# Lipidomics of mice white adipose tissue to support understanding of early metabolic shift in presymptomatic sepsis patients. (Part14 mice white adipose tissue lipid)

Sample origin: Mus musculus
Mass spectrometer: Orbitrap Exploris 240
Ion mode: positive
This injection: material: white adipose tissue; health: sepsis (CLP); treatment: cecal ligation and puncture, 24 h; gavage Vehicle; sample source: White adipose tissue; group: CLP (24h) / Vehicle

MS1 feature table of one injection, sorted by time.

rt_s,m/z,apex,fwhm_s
631,803.285,4.6e5,7
631,876.267,1.4e6,9
632,817.193,2.8e6,9
632,445.120,4.4e5,19
633,964.250,1.5e6,9
633,1039.315,1.5e6,16
633,856.150,6.0e5,10
633,890.282,5.5e5,7
633,745.622,2.3e6,10
633,299.062,1.2e6,11
633,1006.236,9.1e5,5
633,1012.304,7.9e5,8
633,745.261,4.5e5,8
634,1040.333,5.0e6,11
634,359.028,1.2e6,10
634,848.616,5.5e5,10
634,1000.463,5.5e5,4
634,1043.338,2.4e6,12
634,963.251,1.9e6,8
634,1000.424,1.7e6,11
634,1025.299,1.2e6,12
634,712.587,1.1e6,9
634,203.081,8.7e5,11
634,225.043,5.0e5,8
634,593.505,5.0e5,6
634,356.071,4.3e5,10
635,718.574,3.0e6,12
635,1019.217,2.7e6,11
635,999.153,1.9e6,11
635,268.978,8.2e5,12
635,1014.304,7.1e5,7
635,792.544,5.6e5,13
635,726.603,4.7e5,7
635,695.498,4.4e5,10
635,274.274,4.4e5,8
636,999.180,1.5e6,11
636,203.086,1.5e6,10
636,746.625,1.4e6,10
636,1007.236,9.2e5,5
636,966.251,7.6e5,12
636,614.451,4.5e5,9
636,202.078,6.8e6,10
636,684.556,6.6e6,9
636,1042.336,4.3e6,11
636,739.551,2.2e6,16
636,774.601,9.2e5,12
636,1001.424,9.0e5,10
636,508.582,6.4e5,8
636,999.115,6.0e5,12
636,614.517,4.7e5,7
636,250.075,4.5e5,9
637,689.512,3.5e6,10
637,705.486,2.1e6,10
637,999.426,1.9e6,10
637,998.425,1.8e6,10
637,841.644,1.3e6,10
637,852.507,6.7e5,13
637,1280.003,5.9e5,7
637,867.470,5.1e5,12
637,663.417,4.8e5,5
638,751.562,1.4e6,10
638,1342.926,1.1e6,8
638,1006.238,8.9e5,6
638,1206.981,8.4e5,9
638,1000.112,7.0e5,7
638,1001.181,6.6e5,9
638,790.535,3.4e6,12
638,752.560,2.6e6,9
638,706.494,2.3e6,10
638,355.070,1.4e6,11
638,806.503,1.0e6,12
638,1270.971,9.8e5,7
638,965.254,8.2e5,9
638,285.010,5.9e5,10
638,812.518,5.6e5,15
638,608.589,4.3e5,7
639,764.575,3.8e6,11
639,694.496,7.4e5,8
639,772.566,7.1e5,9
639,842.647,7.0e5,10
639,371.240,6.2e5,13
639,874.487,5.7e5,12
640,1398.989,2.5e6,9
640,750.559,2.4e6,11
640,748.586,1.7e6,9
640,1275.927,1.5e6,10
640,371.101,8.0e5,41
640,564.535,5.9e5,9
640,659.523,5.3e5,9
642,685.436,3.4e6,10
642,1005.234,8.3e5,9
642,223.064,4.3e5,47
642,701.409,2.4e6,10
642,796.621,7.8e5,7
642,721.507,4.8e5,10
644,794.569,1.9e6,11
647,820.622,2.1e6,19
648,984.237,3.0e6,11
648,1013.264,4.4e5,9
654,540.535,1.2e6,12
656,744.590,8.6e6,12
657,279.232,1.2e6,12
657,824.617,9.7e5,9
658,834.221,2.4e6,12
658,862.630,1.2e6,10
658,716.433,7.4e5,12
658,821.625,1.6e6,18
658,769.454,8.1e5,7
658,662.599,6.2e5,8
658,236.167,5.7e5,17
659,836.220,1.8e6,10
659,675.567,1.0e6,10
659,1296.987,7.9e5,12
659,702.215,4.4e5,9
659,701.465,2.5e6,13
659,634.649,1.8e6,9
659,678.549,1.8e6,14
659,1229.987,1.6e6,11
659,335.258,1.1e6,8
659,573.487,9.7e5,9
659,707.482,8.9e5,10
660,721.593,3.4e6,10
660,591.498,1.6e6,10
660,659.476,8.8e5,11
661,678.592,2.5e6,15
661,1361.062,2.1e6,8
661,835.219,2.0e6,10
661,692.608,1.2e6,11
661,838.213,6.9e5,9
661,825.619,6.1e5,8
661,227.448,5.9e5,7
661,1251.046,5.6e5,7
661,227.451,5.5e5,10
661,718.566,5.4e5,9
661,677.555,5.1e5,12
661,1363.068,8.4e5,9
661,263.237,7.1e5,7
661,313.273,5.1e5,7
662,660.556,9.1e6,9
662,720.590,7.1e6,11
662,1317.977,9.5e5,6
662,641.468,5.9e5,7
663,1258.009,7.6e6,14
663,648.555,2.0e6,15
663,1046.202,1.9e6,26
663,1488.101,1.2e6,8
663,339.290,8.0e5,8
663,300.144,7.7e5,24
663,837.567,5.7e5,5
663,774.601,8.7e6,10
663,677.591,8.4e6,16
663,690.603,7.0e6,15
663,203.086,2.4e6,9
663,1362.062,2.1e6,8
663,596.526,1.1e6,14
663,771.641,8.9e5,5
663,640.525,8.3e5,12
663,597.529,8.1e5,5
665,771.570,5.1e5,4
666,817.642,5.4e5,3
666,683.502,5.0e5,7
666,764.572,4.5e5,9
667,752.559,5.7e6,10
667,766.536,1.5e6,10
667,224.128,1.1e6,191
668,706.578,4.5e5,7
671,798.541,1.3e6,12
671,770.607,8.8e5,15
671,601.480,6.0e5,12
671,722.528,7.1e5,19
671,969.206,4.5e5,11
672,709.516,7.0e5,18
672,670.187,4.6e5,11
673,746.605,3.3e6,23
673,774.253,4.6e5,11
676,1044.203,1.9e6,26
676,1100.266,7.4e5,16
677,552.535,4.4e5,11
682,800.617,2.3e6,16
684,824.616,1.3e6,13
691,834.220,7.3e6,10
691,712.289,1.3e6,10
693,710.572,8.2e5,11
693,684.557,1.2e6,11
695,601.481,1.6e6,11
695,689.512,4.8e5,11
696,596.525,2.9e6,11
696,617.454,9.7e5,11
697,602.484,6.1e5,11
697,770.606,5.2e5,15
697,624.556,4.3e5,12
699,772.621,7.4e5,17
701,686.572,1.3e6,13
701,796.622,4.3e6,15
701,984.236,4.7e5,13
703,663.496,2.6e6,11
703,679.470,1.7e6,11
703,658.541,5.1e6,11
704,700.588,7.7e5,11
705,778.575,8.0e5,13
705,687.575,6.9e5,14
709,660.556,7.4e6,11
709,702.602,9.9e5,13
710,681.486,2.6e6,17
711,665.512,3.3e6,15
711,800.616,6.8e6,17
711,702.543,6.4e6,13
711,688.588,3.1e6,9
711,724.525,4.8e5,13
713,1044.203,1.1e6,19
714,794.569,1.4e6,12
714,678.688,6.8e5,11
716,770.569,1.4e6,13
720,664.588,9.5e5,13
721,622.541,5.7e6,14
721,627.496,4.7e6,12
721,740.618,5.2e5,10
721,684.556,7.4e6,11
721,689.512,6.2e6,11
721,643.470,4.4e6,11
721,650.572,1.6e6,13
721,726.605,1.4e6,11
721,680.582,4.4e5,11
722,705.486,5.1e6,11
722,371.240,6.1e5,16
723,712.588,3.0e6,10
723,624.520,1.5e6,11
723,826.652,7.6e5,11
724,838.632,5.1e6,11
724,774.541,3.4e6,13
724,790.508,9.5e5,13
724,652.551,7.0e5,11
725,825.648,1.5e6,10
725,858.493,5.4e5,14
726,812.616,1.8e6,11
726,773.625,5.1e5,14
726,836.511,4.7e5,13
727,796.523,6.4e5,14
727,589.481,4.7e5,8
728,772.621,1.0e6,14
729,759.638,8.2e6,12
730,563.465,2.6e6,10
730,579.439,1.8e6,9
730,785.653,1.5e6,12
730,558.509,6.9e5,10
730,728.559,2.1e6,16
730,1103.940,9.8e5,7
730,1012.268,8.2e5,12
730,1014.267,7.6e5,10
731,1040.298,5.5e5,11
732,984.237,2.9e6,11
732,778.575,1.5e6,14
734,1013.269,7.8e5,12
734,908.239,7.4e5,11
736,910.238,6.1e5,12
737,764.608,2.2e6,15
738,1044.204,1.0e6,14
738,1101.266,4.5e5,13
738,784.583,5.0e5,17
740,1047.202,6.4e5,13
742,740.265,5.3e5,11
742,684.203,7.3e6,11
745,706.598,6.7e5,13
747,650.535,1.5e6,27
747,655.494,6.3e5,12
747,671.465,6.2e5,13
748,678.567,8.4e5,14
756,612.556,2.1e6,11
756,626.572,1.3e6,11
756,949.362,1.1e6,11
756,668.262,8.2e5,11
756,648.557,8.1e5,11
756,934.338,8.1e5,11
756,313.274,7.4e5,9
756,311.258,6.0e5,9
756,951.361,5.8e5,11
757,567.499,1.1e6,9
757,1045.204,5.7e5,13
757,651.451,5.3e5,11
758,605.454,7.5e6,11
758,549.488,2.9e6,11
758,920.329,2.3e6,12
758,653.512,4.9e5,10
758,1206.991,4.8e5,9
758,1155.971,6.4e6,9
758,948.361,1.2e6,11
758,950.360,9.4e5,11
758,1171.945,5.5e5,7
759,728.559,3.2e6,12
759,936.343,6.1e5,11
759,1046.203,5.1e5,12
760,639.496,3.5e6,12
760,754.575,1.9e6,11
760,655.467,1.9e6,11
760,550.491,1.2e6,10
760,898.296,1.2e6,11
761,202.078,3.5e6,13
761,1377.089,1.5e6,9
761,203.086,7.9e5,13
761,878.587,6.6e5,12
761,676.588,6.3e5,13
761,833.650,6.1e5,11
762,634.541,5.1e6,12
762,662.567,1.2e6,29
762,1205.987,6.0e5,10
762,947.589,4.9e5,11
762,1101.266,4.4e5,10
762,786.601,1.0e6,3
762,787.660,9.1e5,11
762,872.569,9.0e5,14
762,846.670,5.5e5,10
763,789.715,9.2e5,12
763,861.705,4.8e5,13
763,879.591,4.8e5,10
763,913.231,4.3e5,16
763,807.590,4.3e5,12
763,826.572,2.7e6,10
763,413.785,6.3e5,9
763,800.107,4.5e5,9
763,203.081,4.4e5,11
764,785.653,5.5e6,12
764,966.302,5.2e5,12
764,873.574,5.0e5,16
765,908.239,3.3e6,11
765,758.570,1.0e6,11
765,964.301,6.9e5,9
765,799.606,5.4e5,10
766,965.301,7.0e5,9
766,524.540,5.8e5,11
768,707.501,1.3e6,9
768,714.603,7.6e5,12
769,686.572,3.0e6,13
769,691.527,1.8e6,11
771,1181.986,6.3e5,14
773,1040.299,2.5e6,13
773,741.195,6.0e5,11
775,681.485,2.2e6,17
775,702.603,8.2e5,17
775,666.514,1.6e6,18
775,1044.297,8.1e5,12
775,818.279,6.5e5,14
775,742.195,4.8e5,12
776,688.587,2.0e6,16
777,570.528,6.3e5,11
777,665.511,3.7e6,17
779,311.258,1.4e6,10
779,667.606,5.6e5,11
779,660.556,8.5e6,15
780,796.585,2.9e6,11
781,1258.017,6.0e5,14
783,1181.039,4.9e5,8
783,639.640,1.7e6,8
784,566.551,5.0e6,8
784,548.540,2.6e6,8
784,588.533,1.3e6,7
785,838.633,2.0e6,10
785,697.480,2.9e6,5
785,1026.282,9.6e5,5
786,704.582,5.6e6,5
786,681.509,5.1e6,5
786,718.599,3.8e6,5
786,1012.267,1.6e6,5
786,708.511,1.1e6,9
786,1072.233,5.2e5,3
787,732.614,5.3e6,5
787,1100.266,1.3e6,4
787,1274.011,9.5e5,5
787,707.500,8.3e5,5
787,714.603,7.2e5,4
787,722.528,7.0e5,8
787,968.211,5.8e5,4
787,691.528,2.1e6,5
787,864.648,1.3e6,6
787,816.638,8.9e5,5
787,1193.316,4.5e5,3
788,811.668,2.3e6,10
788,650.536,1.5e6,5
788,839.635,1.2e6,10
788,908.238,1.2e6,5
788,752.560,9.2e5,7
788,730.575,5.9e5,3
788,648.556,4.5e5,3
788,924.271,4.3e5,2
788,785.653,3.5e6,5
788,666.604,2.8e6,5
788,550.556,2.0e6,5
788,694.561,1.4e6,5
788,1223.978,9.1e5,3
788,706.484,7.0e5,5
788,371.240,5.5e5,6
788,1190.315,4.7e5,4
789,654.547,1.5e6,6
789,655.550,1.2e6,3
789,720.554,1.0e6,4
789,984.644,9.2e5,3
789,692.431,9.0e5,4
789,696.577,8.8e5,3
789,683.483,8.7e5,7
789,510.523,4.4e5,3
790,263.237,4.0e6,5
